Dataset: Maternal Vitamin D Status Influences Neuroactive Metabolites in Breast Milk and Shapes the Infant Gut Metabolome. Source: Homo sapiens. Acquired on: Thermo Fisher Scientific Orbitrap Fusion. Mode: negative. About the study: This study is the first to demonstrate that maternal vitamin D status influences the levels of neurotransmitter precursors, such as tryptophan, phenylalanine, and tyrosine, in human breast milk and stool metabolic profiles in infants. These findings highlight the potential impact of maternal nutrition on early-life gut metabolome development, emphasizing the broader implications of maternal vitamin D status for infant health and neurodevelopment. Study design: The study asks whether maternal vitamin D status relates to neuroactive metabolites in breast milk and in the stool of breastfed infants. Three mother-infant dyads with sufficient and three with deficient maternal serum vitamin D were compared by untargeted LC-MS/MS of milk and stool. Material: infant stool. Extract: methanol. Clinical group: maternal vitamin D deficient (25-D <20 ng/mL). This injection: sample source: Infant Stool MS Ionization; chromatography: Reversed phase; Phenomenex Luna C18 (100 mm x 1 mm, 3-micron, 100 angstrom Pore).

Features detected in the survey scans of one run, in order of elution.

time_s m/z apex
2087 134.8946 2.4e4
2087 527.2685 2.2e4
2088 132.9234 3.5e4
2088 362.9818 2.4e4
2088 202.0710 2.3e4
2089 116.9285 9.1e4
2090 202.0714 2.5e4
2091 202.0845 2.2e4
2092 144.9234 1.0e5
2092 177.0404 2.5e4
2092 144.0666 2.3e4
2095 100.9335 4.9e4
2096 100.9335 6.7e4
2099 116.9284 1.1e5
2099 115.9206 1.0e5
2099 132.9234 3.4e4
2099 471.2421 2.5e4
2103 117.0192 5.9e4
2103 112.9855 4.0e4
2104 144.9234 8.7e4
2104 100.9335 7.2e4
2108 100.9335 5.4e4
2108 362.9579 2.5e4
2110 158.0823 5.5e4
2110 362.9553 3.6e4
2110 362.9822 2.7e4
2111 576.9556 3.3e4
2111 318.9906 2.2e4
2112 146.9233 2.9e4
2114 322.8864 4.4e4
2114 304.9139 3.6e4
2114 362.9818 3.2e4
2114 146.9611 2.6e4
2114 112.9855 3.8e4
2115 319.8891 3.1e4
2116 144.0666 3.5e4
2117 189.9316 5.3e4
2117 112.9855 4.2e4
2117 318.9677 2.9e4
2118 144.9234 4.0e4
